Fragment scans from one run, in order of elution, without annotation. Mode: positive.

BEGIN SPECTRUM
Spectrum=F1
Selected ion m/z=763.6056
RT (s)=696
m/z       rel. int.
198.970   1000
216.986   347
628.388   275
437.210   265
143.811   257
450.222   254
511.154   236
239.105   228
302.973   217
408.215   198
226.963   196
714.569   188
184.077   185
362.397   185
526.054   183
301.209   180
651.397   177
761.560   177
324.097   175
757.084   175
451.246   172
691.407   172
762.085   167
399.084   164
449.188   164
570.947   164
441.126   161
511.265   151
END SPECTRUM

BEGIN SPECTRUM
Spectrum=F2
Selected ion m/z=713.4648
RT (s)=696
m/z       rel. int.
713.467   1000
195.004   185
523.474   64
176.988   54
535.482   32
475.232   30
123.119   29
604.355   29
113.087   28
299.253   26
158.968   25
225.225   25
611.448   25
401.190   24
658.265   23
120.971   23
178.012   21
207.016   21
111.117   21
164.008   21
401.256   20
710.467   20
410.378   19
239.148   19
549.494   19
369.201   19
671.498   18
507.245   18
END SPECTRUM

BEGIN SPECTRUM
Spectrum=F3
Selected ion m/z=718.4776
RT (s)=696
m/z       rel. int.
194.999   1000
523.466   254
714.467   133
715.461   100
524.470   79
176.995   68
111.117   62
196.006   60
718.468   56
401.203   52
476.254   50
715.499   50
225.225   50
716.012   50
715.006   49
112.115   46
546.456   42
545.447   42
675.359   40
197.012   39
547.934   36
429.235   34
475.224   33
437.211   31
716.421   29
546.489   29
525.500   28
413.204   27
END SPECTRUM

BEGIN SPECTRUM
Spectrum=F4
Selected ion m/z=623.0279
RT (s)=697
m/z       rel. int.
540.002   1000
455.982   464
539.934   381
475.998   326
393.987   268
477.993   252
311.944   243
331.925   236
575.442   236
115.951   210
217.069   208
415.995   206
540.934   203
541.025   203
619.378   201
542.018   194
621.527   194
413.970   185
620.396   178
186.962   173
290.944   171
268.969   169
373.971   164
558.018   157
415.944   152
453.987   150
167.998   146
175.019   146
END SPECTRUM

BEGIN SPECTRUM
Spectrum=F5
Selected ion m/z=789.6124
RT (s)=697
m/z       rel. int.
789.619   1000
744.853   55
786.600   54
226.952   50
722.642   50
523.440   46
505.304   45
786.214   45
106.957   44
787.516   44
572.433   36
504.247   35
587.529   34
708.975   33
101.090   32
279.059   31
785.561   30
654.573   29
785.504   29
787.743   28
447.216   27
527.051   27
550.233   27
235.128   26
381.013   23
485.132   23
232.093   22
749.964   22
END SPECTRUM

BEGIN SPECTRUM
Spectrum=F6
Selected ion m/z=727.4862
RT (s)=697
m/z       rel. int.
195.000   1000
537.475   292
725.502   209
299.260   194
557.441   191
164.001   174
158.960   167
328.029   154
725.474   148
176.998   145
552.939   135
658.988   133
725.546   122
709.485   119
535.478   118
238.012   113
608.803   113
196.010   112
419.183   109
557.401   109
313.177   107
419.229   107
713.492   104
299.232   99
535.432   99
623.206   99
573.476   98
175.038   93
END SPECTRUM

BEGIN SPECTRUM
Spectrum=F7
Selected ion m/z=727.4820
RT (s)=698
m/z       rel. int.
195.001   1000
727.476   653
535.459   180
313.285   170
537.482   152
725.175   149
125.131   131
419.231   130
505.260   102
601.956   102
607.002   102
299.261   99
433.236   98
704.471   97
327.286   95
725.450   95
536.475   87
299.232   86
685.364   85
725.843   83
299.304   80
159.955   79
205.182   79
686.964   79
537.409   76
557.463   76
725.535   75
489.232   74
END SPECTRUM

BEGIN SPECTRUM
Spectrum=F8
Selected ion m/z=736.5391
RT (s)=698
m/z       rel. int.
198.973   1000
691.490   850
734.473   432
195.003   377
692.501   302
125.128   289
439.192   284
667.421   274
579.354   256
96.085    238
409.165   233
497.216   233
508.255   227
434.232   225
315.264   222
733.584   222
313.277   220
166.948   214
287.190   212
565.583   207
301.232   199
565.360   199
692.454   199
423.219   196
599.306   196
620.462   194
475.240   189
667.590   189
END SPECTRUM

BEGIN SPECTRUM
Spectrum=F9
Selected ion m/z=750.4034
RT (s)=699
m/z       rel. int.
709.379   1000
711.379   549
710.374   488
712.383   246
198.976   120
713.476   83
216.983   54
117.962   36
692.464   36
746.515   34
709.507   31
423.186   30
714.487   30
694.339   29
709.643   29
453.213   29
511.240   29
194.995   28
215.053   28
567.349   28
708.960   25
149.123   24
691.482   24
681.292   23
423.140   23
679.367   22
291.018   22
710.483   21
END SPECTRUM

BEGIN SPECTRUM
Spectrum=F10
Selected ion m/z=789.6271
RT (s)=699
m/z       rel. int.
789.632   1000
101.072   80
210.188   78
523.467   60
365.007   57
648.364   50
787.027   48
707.980   47
709.359   47
302.971   45
123.042   43
438.007   42
786.590   42
200.954   42
655.150   42
351.092   41
327.064   38
260.919   38
709.937   38
652.958   36
279.058   35
769.699   35
773.471   34
787.558   32
212.953   31
558.332   31
742.386   28
553.357   28
END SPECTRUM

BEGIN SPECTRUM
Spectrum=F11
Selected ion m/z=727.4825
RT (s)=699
m/z       rel. int.
195.005   1000
727.476   632
535.464   281
685.423   218
167.984   164
557.458   156
122.103   154
313.266   141
704.473   137
616.981   130
433.264   129
725.801   121
725.847   121
723.412   117
724.827   113
558.452   112
212.082   111
328.282   111
725.449   111
273.117   104
405.961   104
536.457   101
558.433   100
525.164   96
401.285   95
550.120   95
725.492   91
687.444   89
END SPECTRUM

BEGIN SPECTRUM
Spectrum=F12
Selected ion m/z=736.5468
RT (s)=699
m/z       rel. int.
198.970   1000
691.476   384
439.204   248
216.982   219
195.005   190
565.351   138
579.352   138
181.989   120
706.359   117
351.000   111
715.516   110
734.772   109
441.208   104
196.989   98
177.001   93
309.149   93
423.203   93
117.957   89
691.383   89
733.474   89
165.012   83
299.246   83
475.242   81
425.187   79
711.012   79
453.229   78
251.037   77
256.995   77
END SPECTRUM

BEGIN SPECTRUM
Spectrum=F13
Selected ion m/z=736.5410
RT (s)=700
m/z       rel. int.
198.980   1000
691.486   492
423.190   362
692.498   354
194.993   300
327.058   242
734.216   223
565.345   208
413.252   198
549.492   187
177.992   185
420.214   183
734.457   173
127.150   169
133.982   161
216.983   161
736.552   161
670.916   154
566.341   152
497.143   146
369.145   144
453.223   140
475.259   137
537.484   129
479.229   127
638.489   125
412.376   121
599.033   121
END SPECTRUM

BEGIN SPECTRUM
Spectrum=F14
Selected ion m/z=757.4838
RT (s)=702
m/z       rel. int.
714.450   1000
713.448   988
198.969   693
715.463   624
195.004   612
713.368   376
754.456   322
755.453   319
437.202   307
757.482   302
712.380   284
753.461   225
447.241   196
419.301   185
433.240   185
351.157   165
489.217   156
492.994   152
176.993   151
727.473   144
199.971   139
720.998   137
445.215   135
590.942   135
714.299   130
196.008   125
716.484   120
429.278   118
END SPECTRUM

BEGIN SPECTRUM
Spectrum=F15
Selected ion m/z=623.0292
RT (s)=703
m/z       rel. int.
623.027   1000
539.997   802
393.968   613
478.000   437
475.986   423
173.078   331
244.918   243
541.013   239
475.941   228
477.955   228
558.034   228
395.994   221
540.964   221
519.957   216
186.962   207
455.997   200
477.334   196
279.010   189
311.943   189
289.936   187
456.990   187
172.983   185
291.948   176
329.980   176
584.899   173
120.997   169
248.985   167
290.936   164
END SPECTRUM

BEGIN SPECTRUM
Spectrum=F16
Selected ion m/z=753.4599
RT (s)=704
m/z       rel. int.
713.457   1000
713.483   916
198.975   591
711.402   576
709.399   567
710.405   344
751.498   343
714.460   331
423.199   321
712.412   265
198.952   220
216.986   214
194.997   211
710.354   203
564.543   201
579.402   201
489.268   191
497.248   167
693.351   167
715.503   162
537.523   159
691.479   159
579.331   155
438.190   154
676.136   150
382.291   147
375.098   140
445.195   140
END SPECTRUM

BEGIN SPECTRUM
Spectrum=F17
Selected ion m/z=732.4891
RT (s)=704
m/z       rel. int.
194.999   1000
729.493   185
416.224   65
419.199   64
176.994   62
537.478   62
415.209   52
728.493   48
433.207   46
538.478   46
517.044   45
194.935   45
137.125   44
256.779   44
575.441   42
419.272   41
165.160   41
489.251   41
541.411   37
534.341   36
730.764   36
159.944   35
664.564   35
420.235   35
535.484   33
536.473   31
593.345   30
207.206   30
END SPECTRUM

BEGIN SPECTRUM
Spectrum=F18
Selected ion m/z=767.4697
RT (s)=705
m/z       rel. int.
727.482   1000
198.973   961
765.462   653
423.200   380
451.227   302
728.502   261
764.494   202
728.467   194
525.270   170
765.544   170
436.195   159
198.943   158
579.341   151
725.447   147
745.175   136
763.816   134
706.495   125
435.182   119
205.091   111
558.256   109
511.317   108
405.122   105
764.162   105
763.611   104
699.517   102
437.218   97
525.126   97
424.192   94
END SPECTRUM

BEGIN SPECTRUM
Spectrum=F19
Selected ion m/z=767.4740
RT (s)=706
m/z       rel. int.
198.971   1000
765.431   479
728.467   470
727.489   356
727.464   346
437.210   256
115.967   185
423.149   160
580.355   139
706.475   134
709.445   122
216.986   120
451.206   120
497.220   113
194.997   112
765.392   110
475.231   108
765.773   108
247.049   103
401.200   102
552.398   99
229.047   98
720.330   96
727.382   95
729.441   95
720.954   91
405.114   89
489.275   89
END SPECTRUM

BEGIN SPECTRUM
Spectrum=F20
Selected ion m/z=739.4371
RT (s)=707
m/z       rel. int.
198.977   1000
194.986   419
195.012   278
432.309   224
216.962   222
199.988   218
363.037   199
475.270   199
735.386   197
737.411   191
155.015   187
148.978   180
436.334   178
721.432   164
331.179   160
692.483   160
164.006   158
361.230   158
737.489   156
679.434   154
439.160   151
678.026   151
167.994   145
598.514   145
660.000   139
736.438   139
605.437   137
589.506   135
END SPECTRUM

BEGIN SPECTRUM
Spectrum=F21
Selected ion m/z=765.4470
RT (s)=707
m/z       rel. int.
198.975   1000
727.478   612
728.479   403
727.531   341
216.989   250
423.179   249
579.364   230
299.199   200
705.509   200
763.154   200
763.809   188
451.212   181
268.935   166
405.117   166
725.486   162
705.445   158
726.457   158
423.214   151
762.984   149
251.051   145
199.967   143
142.956   141
723.003   141
455.230   137
763.446   137
499.334   136
697.326   136
334.982   132
END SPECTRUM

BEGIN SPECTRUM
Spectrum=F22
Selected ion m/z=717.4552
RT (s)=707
m/z       rel. int.
195.003   1000
523.465   160
714.465   157
524.469   91
196.005   73
545.481   56
545.443   54
123.121   52
176.986   51
713.474   47
714.578   42
95.102    41
197.007   40
145.012   38
435.187   35
635.977   30
715.471   29
324.210   29
111.118   27
419.199   27
194.944   27
178.002   26
673.448   25
117.964   25
207.026   25
408.110   24
429.271   24
169.987   24
END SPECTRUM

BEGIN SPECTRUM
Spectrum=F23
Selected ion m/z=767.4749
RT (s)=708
m/z       rel. int.
727.496   1000
765.480   594
767.484   552
198.970   467
728.505   412
765.364   287
728.458   279
587.353   216
454.222   165
199.969   152
451.223   140
765.218   140
763.836   139
725.416   135
745.253   135
149.068   132
216.982   132
485.123   124
233.090   123
203.170   121
728.636   121
549.478   117
510.202   116
689.908   116
728.841   116
497.223   115
729.437   115
763.510   115
END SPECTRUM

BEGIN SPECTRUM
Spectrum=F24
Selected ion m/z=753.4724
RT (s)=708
m/z       rel. int.
198.974   1000
753.473   736
437.203   667
423.193   533
713.467   456
705.477   341
195.003   276
453.216   246
714.451   244
579.355   225
750.496   225
713.521   219
537.494   208
705.520   202
751.419   190
489.249   171
565.339   167
751.341   167
706.495   163
216.987   149
710.305   149
453.141   146
706.432   144
734.544   140
454.240   136
734.449   130
577.806   129
724.007   127
END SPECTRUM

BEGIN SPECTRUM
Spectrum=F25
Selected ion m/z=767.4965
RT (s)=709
m/z       rel. int.
198.974   1000
727.500   953
767.498   856
728.501   409
765.452   354
706.528   302
727.430   274
451.221   257
198.947   243
728.437   226
423.251   203
765.389   200
729.509   185
194.980   155
705.520   137
707.555   136
216.984   132
454.210   132
452.222   126
299.202   118
511.188   117
423.157   116
445.187   116
708.394   116
364.174   110
603.403   110
725.493   106
436.201   104
END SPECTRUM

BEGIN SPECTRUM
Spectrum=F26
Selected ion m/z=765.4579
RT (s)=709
m/z       rel. int.
727.488   1000
198.972   922
765.468   887
705.514   436
423.198   314
728.469   272
728.522   263
763.866   256
744.867   242
299.204   230
579.350   228
327.106   207
725.455   201
579.381   184
361.227   175
401.215   171
437.204   168
451.203   168
708.496   166
117.091   164
490.308   157
649.229   154
429.247   147
453.265   147
173.016   141
137.145   140
511.153   138
158.961   134
END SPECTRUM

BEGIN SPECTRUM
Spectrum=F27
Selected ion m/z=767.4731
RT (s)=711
m/z       rel. int.
727.467   1000
727.508   889
198.975   641
728.453   402
706.508   393
765.378   346
728.515   321
765.450   319
729.472   217
451.234   204
216.969   191
765.501   175
195.028   168
176.987   160
423.162   151
587.340   150
451.209   145
580.325   138
728.581   138
133.976   131
579.399   128
424.192   121
587.270   115
705.448   114
705.527   111
579.350   108
265.944   107
732.485   107
END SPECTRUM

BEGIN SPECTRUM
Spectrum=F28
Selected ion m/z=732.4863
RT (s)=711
m/z       rel. int.
195.008   1000
729.521   266
728.475   200
537.521   181
419.226   168
313.286   167
730.491   155
415.201   134
176.997   128
728.427   127
538.515   123
194.972   115
433.241   110
559.545   109
725.585   101
535.453   93
728.339   92
433.201   90
434.238   90
728.552   90
178.974   85
299.256   80
420.216   76
433.352   75
168.012   70
196.022   70
198.979   67
324.993   67
END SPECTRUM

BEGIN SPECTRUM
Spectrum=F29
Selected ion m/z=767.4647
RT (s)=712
m/z       rel. int.
727.516   1000
728.522   442
198.970   371
765.492   264
765.435   181
705.526   178
765.605   131
705.478   128
763.846   120
727.613   117
327.076   116
588.356   110
423.164   110
438.210   110
453.212   100
729.495   96
242.085   94
255.147   94
706.505   94
454.202   88
730.520   88
453.241   87
728.313   87
497.343   82
377.167   80
313.164   79
449.223   79
301.182   79
END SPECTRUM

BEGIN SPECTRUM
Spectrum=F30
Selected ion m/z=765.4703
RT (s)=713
m/z       rel. int.
727.471   1000
198.973   623
705.520   372
579.357   240
706.477   233
728.481   233
437.216   167
173.080   140
489.246   115
133.098   111
313.272   109
725.461   104
216.987   102
117.956   99
581.399   96
580.369   93
455.220   92
451.247   88
563.177   84
749.797   83
729.483   81
614.937   80
629.972   78
763.380   78
707.513   77
726.471   77
726.065   76
436.176   75
END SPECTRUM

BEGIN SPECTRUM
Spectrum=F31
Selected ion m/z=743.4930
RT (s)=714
m/z       rel. int.
194.997   1000
740.449   127
739.430   107
95.087    94
97.100    90
573.484   65
551.469   59
299.239   58
573.512   58
572.494   55
591.481   52
313.265   47
195.997   44
115.039   44
176.980   44
552.496   41
571.453   40
447.245   39
475.209   36
701.462   35
549.313   33
741.453   32
125.103   31
328.276   31
549.440   30
238.928   29
502.269   29
741.087   29
END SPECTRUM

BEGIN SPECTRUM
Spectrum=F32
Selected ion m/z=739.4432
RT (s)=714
m/z       rel. int.
198.973   1000
194.997   264
216.992   187
423.201   154
99.119    118
216.964   101
97.104    94
137.134   94
453.226   94
216.944   93
506.978   93
665.607   93
498.250   86
653.460   86
125.137   83
273.239   83
299.266   83
549.452   83
237.205   82
423.167   82
497.270   82
178.963   81
197.819   81
283.121   77
300.263   76
737.525   76
475.245   75
163.140   73
END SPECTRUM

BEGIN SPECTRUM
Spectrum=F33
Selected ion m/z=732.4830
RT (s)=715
m/z       rel. int.
194.998   1000
729.497   660
728.467   613
195.029   440
419.218   227
537.488   205
313.268   202
536.470   202
730.457   191
419.176   185
730.506   167
401.198   165
729.605   163
195.999   161
111.126   150
537.454   144
433.263   132
538.503   120
299.270   118
557.479   116
730.594   115
415.242   113
163.116   106
433.224   104
415.217   99
475.199   99
535.513   99
124.117   98
END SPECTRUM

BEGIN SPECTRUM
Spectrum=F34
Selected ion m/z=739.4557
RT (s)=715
m/z       rel. int.
198.971   1000
195.001   813
737.513   193
549.472   174
423.167   145
736.451   137
721.452   136
163.110   122
167.975   119
177.994   119
475.233   107
301.189   103
313.295   96
735.407   93
417.221   90
383.979   87
424.186   87
200.982   86
497.208   85
599.514   85
550.479   82
218.003   81
233.222   81
326.257   79
494.302   79
722.425   76
240.989   74
433.227   73
END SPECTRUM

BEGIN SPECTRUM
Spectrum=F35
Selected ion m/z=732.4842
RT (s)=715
m/z       rel. int.
195.000   1000
729.479   545
728.481   347
537.474   278
196.006   226
419.222   173
730.456   140
176.999   115
95.084    106
728.385   96
168.001   90
299.251   86
433.229   74
299.286   66
538.480   66
559.479   66
434.229   58
592.463   55
730.588   55
689.668   53
420.220   49
674.578   49
472.172   47
232.157   44
331.225   44
373.955   44
182.002   43
191.012   43
END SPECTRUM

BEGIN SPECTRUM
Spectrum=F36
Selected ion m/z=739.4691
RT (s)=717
m/z       rel. int.
198.976   1000
195.001   601
199.971   250
216.968   239
736.493   206
475.230   204
549.455   200
445.191   197
216.993   193
299.253   191
497.205   185
735.438   168
737.510   168
233.209   164
199.014   162
675.016   162
737.412   162
198.936   158
163.102   156
237.220   154
423.219   152
454.233   150
550.447   146
551.457   139
673.985   137
195.048   133
234.997   133
600.942   131
END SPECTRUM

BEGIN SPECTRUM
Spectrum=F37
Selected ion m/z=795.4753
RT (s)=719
m/z       rel. int.
727.474   1000
728.493   429
625.039   187
793.499   172
142.076   169
300.238   161
325.167   159
762.423   159
217.105   150
751.380   150
534.181   141
729.505   137
537.223   124
662.474   124
728.419   124
739.688   124
492.949   122
755.051   122
472.176   116
633.407   114
283.210   101
509.181   99
527.199   96
727.006   86
795.481   84
270.147   82
529.179   82
764.117   82
END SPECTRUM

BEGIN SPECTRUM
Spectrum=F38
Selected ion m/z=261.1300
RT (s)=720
m/z       rel. int.
195.876   1000
219.182   705
161.091   696
220.121   670
205.106   589
136.086   580
169.080   482
230.884   259
259.224   250
END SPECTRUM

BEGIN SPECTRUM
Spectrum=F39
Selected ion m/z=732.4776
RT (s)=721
m/z       rel. int.
195.005   1000
729.472   384
728.476   300
419.237   115
415.198   93
730.494   93
168.001   69
559.466   68
732.487   68
433.258   62
537.516   62
424.057   58
313.278   53
97.097    52
537.471   51
133.102   50
536.484   47
239.224   46
443.189   46
475.237   43
231.961   40
202.186   39
730.405   39
311.277   38
115.034   38
299.249   38
557.482   38
419.192   37
END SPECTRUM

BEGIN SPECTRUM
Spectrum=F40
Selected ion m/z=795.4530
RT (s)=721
m/z       rel. int.
727.445   1000
728.471   418
728.446   341
762.415   206
478.055   142
729.344   139
793.436   139
737.572   134
728.374   123
793.562   122
216.984   116
169.036   113
342.079   113
729.453   111
207.206   98
715.011   92
727.344   91
525.295   90
595.166   87
179.988   86
290.026   86
488.978   85
323.281   83
235.010   82
528.137   77
659.871   77
194.949   71
302.988   71
END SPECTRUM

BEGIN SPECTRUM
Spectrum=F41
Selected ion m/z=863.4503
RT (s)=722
m/z       rel. int.
727.484   1000
728.474   467
728.511   438
115.097   140
162.116   136
729.461   117
496.102   116
727.352   112
464.958   103
455.145   98
776.361   94
861.270   90
502.069   83
860.887   80
859.506   77
657.328   76
530.242   74
286.955   73
437.015   73
464.182   73
515.243   72
859.694   69
657.604   64
700.630   64
863.453   63
725.478   59
199.976   50
286.925   49
END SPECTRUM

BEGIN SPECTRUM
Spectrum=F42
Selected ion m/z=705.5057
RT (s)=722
m/z       rel. int.
579.383   1000
453.232   439
453.215   416
453.275   313
580.390   308
580.443   269
327.141   236
327.069   225
454.223   196
631.450   185
423.215   168
525.502   164
579.479   154
327.259   133
581.387   133
287.224   131
611.538   126
449.281   124
455.235   122
401.190   117
328.071   115
511.473   114
271.275   112
565.319   112
511.151   108
453.329   107
453.366   105
546.070   105
END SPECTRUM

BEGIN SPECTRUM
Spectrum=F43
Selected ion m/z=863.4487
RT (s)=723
m/z       rel. int.
727.472   1000
727.512   610
728.476   448
728.514   300
729.498   154
727.655   141
398.319   135
267.943   124
727.374   116
796.503   114
729.472   107
486.896   102
162.996   92
255.155   89
423.137   86
726.639   85
726.765   80
825.838   80
861.757   80
513.038   79
727.232   79
860.680   79
728.315   78
794.520   78
777.590   73
753.273   71
638.588   67
781.588   64
END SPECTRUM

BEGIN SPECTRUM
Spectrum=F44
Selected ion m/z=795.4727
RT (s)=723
m/z       rel. int.
727.491   1000
728.524   243
728.482   230
793.508   204
198.987   197
739.394   160
410.264   158
640.926   149
729.501   142
793.374   139
244.977   134
524.479   130
633.408   127
739.636   120
153.034   112
284.983   112
592.371   112
151.150   111
656.240   109
705.471   109
466.245   107
514.013   105
793.182   104
303.230   102
751.368   102
195.001   95
697.362   95
708.438   91
END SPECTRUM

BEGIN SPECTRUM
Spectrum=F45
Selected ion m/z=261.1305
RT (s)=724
m/z       rel. int.
261.128   1000
188.134   64
115.959   62
190.111   39
156.989   39
END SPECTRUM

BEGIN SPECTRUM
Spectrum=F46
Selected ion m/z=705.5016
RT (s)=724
m/z       rel. int.
705.507   1000
579.387   687
453.240   462
327.052   432
579.347   348
327.080   293
580.429   286
453.186   258
579.314   245
665.734   217
328.079   215
156.990   213
564.573   213
579.426   203
105.989   174
251.043   174
151.140   164
569.065   164
568.909   161
453.296   153
537.434   147
579.473   141
299.072   133
311.270   129
453.080   129
453.144   129
513.247   129
495.284   127
END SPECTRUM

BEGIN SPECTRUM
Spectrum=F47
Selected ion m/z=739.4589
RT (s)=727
m/z       rel. int.
198.976   1000
195.000   692
475.231   206
216.981   152
737.457   134
497.253   127
736.496   127
123.111   118
300.328   108
299.239   105
551.513   103
135.000   97
194.953   91
571.432   90
665.397   89
523.505   86
288.206   84
199.979   84
300.260   84
669.365   83
549.462   80
247.055   78
299.269   76
549.498   76
151.140   74
185.084   69
445.245   68
524.489   67
END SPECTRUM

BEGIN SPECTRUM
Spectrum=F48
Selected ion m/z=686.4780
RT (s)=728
m/z       rel. int.
523.459   1000
164.008   708
545.452   456
524.468   349
120.964   284
643.425   279
299.245   233
643.357   216
509.450   211
644.440   201
401.183   166
509.500   144
634.703   140
193.184   133
178.024   131
531.435   127
645.359   119
145.997   118
120.946   111
428.028   111
619.519   109
166.012   108
124.126   105
643.513   99
162.980   97
218.999   94
182.018   93
619.556   93
END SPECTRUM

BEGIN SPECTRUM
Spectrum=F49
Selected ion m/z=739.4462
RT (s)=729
m/z       rel. int.
198.973   1000
195.007   450
549.479   143
552.496   83
737.534   81
200.976   79
523.451   70
736.501   70
299.236   66
361.250   54
327.283   54
216.985   52
497.215   52
551.521   50
216.953   49
461.056   48
313.254   47
476.232   47
367.239   45
326.316   44
95.078    44
497.267   44
287.155   43
312.288   42
473.205   40
423.291   39
137.004   38
349.092   38
END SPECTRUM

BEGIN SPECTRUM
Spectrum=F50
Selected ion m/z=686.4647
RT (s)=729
m/z       rel. int.
164.005   1000
523.470   483
545.436   454
686.469   278
643.424   265
545.471   247
401.210   211
644.433   170
509.450   159
137.140   148
120.960   140
96.095    137
546.434   129
619.537   108
524.475   94
145.991   88
123.131   87
589.556   83
165.003   80
191.906   79
545.348   78
526.175   76
419.214   75
545.385   74
551.520   73
532.440   71
643.503   64
109.082   63
END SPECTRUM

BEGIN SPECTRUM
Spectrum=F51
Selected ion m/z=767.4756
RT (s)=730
m/z       rel. int.
198.958   1000
767.467   861
727.470   636
727.422   491
728.473   431
765.481   428
765.451   409
705.497   325
579.365   192
727.540   192
727.592   184
453.179   163
706.543   161
706.464   150
453.221   144
451.223   139
361.208   125
216.977   123
451.194   123
579.323   123
580.335   111
707.528   106
449.147   105
454.230   101
311.244   97
727.644   96
728.404   95
728.368   95
END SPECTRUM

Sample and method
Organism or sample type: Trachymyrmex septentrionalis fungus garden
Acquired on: maXis
Preparation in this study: Fungus garden extracted with DCM:MeOH 2:1; UPLC on Kinetex 1.7 um C18 column (50x2.1 mm) with maXis Q-TOF (Bruker) ESI MS/MS.
Extract: DCM:MeOH 2:1
Method: C18 UHPLC, maXis Q-TOF ESI
Material: fungus garden
Dataset: 20180213 NSF FGA metadata MassIVE
